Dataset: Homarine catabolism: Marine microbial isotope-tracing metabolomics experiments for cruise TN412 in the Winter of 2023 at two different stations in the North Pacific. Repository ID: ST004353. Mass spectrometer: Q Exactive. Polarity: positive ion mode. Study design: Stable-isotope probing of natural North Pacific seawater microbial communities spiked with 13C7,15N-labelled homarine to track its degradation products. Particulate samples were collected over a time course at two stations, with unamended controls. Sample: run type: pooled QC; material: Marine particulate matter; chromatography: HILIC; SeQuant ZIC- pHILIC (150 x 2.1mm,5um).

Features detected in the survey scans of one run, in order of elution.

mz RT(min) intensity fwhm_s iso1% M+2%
77.039 10.19 5.0e4 43 - -
119.050 10.19 4.2e4 9 - -
139.050 10.19 3.3e4 16 - -
112.421 10.19 3.2e4 37 - -
235.081 10.19 3.1e4 13 - -
165.055 10.21 9.6e4 17 - -
188.092 10.21 9.2e4 15 - -
292.785 10.21 6.3e4 28 - -
294.782 10.21 5.8e4 19 - -
215.050 10.21 5.5e4 11 - -
216.096 10.21 5.4e4 28 - -
140.904 10.21 5.1e4 16 - -
223.097 10.21 4.8e4 34 - -
147.044 10.21 3.8e4 7 - -
96.045 10.21 3.7e4 37 - -
60.058 10.21 3.2e4 7 - -
91.055 10.22 1.8e5 82 - -
127.087 10.22 6.8e4 16 - -
128.082 10.22 6.2e4 9 - -
84.012 10.22 5.9e4 8 - -
250.129 10.22 5.6e4 15 - -
194.104 10.22 5.2e4 6 - -
208.119 10.22 4.6e4 9 - -
200.981 10.24 2.8e5 22 - -
256.821 10.24 5.6e4 25 - -
153.139 10.24 5.0e4 8 - -
163.075 10.24 3.6e4 10 - -
96.056 10.24 3.4e4 5 - -
113.110 10.25 1.3e5 61 - -
218.114 10.25 6.0e4 19 - -
140.107 10.25 3.7e4 15 - -
148.043 10.27 1.5e5 10 - -
260.113 10.27 4.1e4 9 - -
256.082 10.28 5.0e4 11 - -
258.818 10.30 3.4e4 11 - -
112.051 10.31 4.2e4 7 - -
288.203 10.33 3.6e4 17 - -
177.055 10.33 3.6e4 35 - -
170.048 10.34 2.0e5 10 - -
168.109 10.34 8.8e4 10 - -
144.066 10.34 4.9e4 13 - -
164.117 10.34 4.4e4 13 - -
215.897 10.34 3.8e4 15 - -
171.138 10.34 3.3e4 9 - -
233.125 10.36 1.3e5 12 - -
167.106 10.36 9.4e4 10 - -
161.092 10.36 9.3e4 13 - -
174.871 10.36 4.0e4 17 - -
313.143 10.36 3.7e4 38 - -
219.047 10.36 3.1e4 7 - -
137.082 10.38 3.1e5 4 - -
140.082 10.38 3.1e5 4 - -
110.072 10.38 2.8e5 10 - -
122.071 10.38 2.5e5 10 - -
102.067 10.38 2.5e5 5 - -
82.946 10.38 2.3e5 33 - -
123.067 10.38 2.1e5 4 - -
151.098 10.38 1.8e5 4 - -
117.066 10.38 1.7e5 4 - -
124.041 10.38 1.6e5 6 - -
154.098 10.38 1.6e5 4 - -
99.067 10.38 1.5e5 5 - -
155.093 10.38 1.5e5 6 - -
136.087 10.38 1.4e5 11 - -
152.082 10.38 1.2e5 4 - -
116.082 10.38 1.1e5 6 - -
100.051 10.38 1.1e5 5 - -
138.066 10.38 1.1e5 5 - -
193.109 10.38 1.1e5 6 - -
163.098 10.38 1.0e5 9 - -
164.093 10.38 1.0e5 4 - -
167.093 10.38 9.9e4 5 - -
181.109 10.38 9.7e4 7 - -
128.082 10.38 9.3e4 4 - -
220.119 10.38 8.9e4 4 - -
108.056 10.38 7.7e4 13 - -
175.098 10.38 7.6e4 14 - -
151.083 10.38 7.4e4 12 - -
217.120 10.38 6.8e4 7 - -
178.108 10.38 6.7e4 11 - -
202.109 10.38 6.0e4 10 - -
164.082 10.38 5.8e4 16 - -
261.145 10.38 5.4e4 9 - -
142.061 10.38 5.2e4 17 - -
178.098 10.38 5.1e4 8 - -
161.082 10.38 4.7e4 9 - -
168.069 10.38 4.7e4 35 - -
173.082 10.38 4.2e4 15 - -
173.916 10.38 4.2e4 23 - -
72.045 10.38 4.1e4 6 - -
155.082 10.38 4.0e4 9 - -
123.056 10.38 3.4e4 20 - -
141.066 10.38 3.4e4 14 - -
161.014 10.38 3.4e4 8 - -
63.027 10.39 1.2e5 12 - -
206.103 10.39 5.4e4 9 - -
157.939 10.39 4.7e4 22 - -
168.103 10.39 4.4e4 12 - -
105.045 10.39 3.8e4 17 - -
136.047 10.41 1.9e5 12 - -
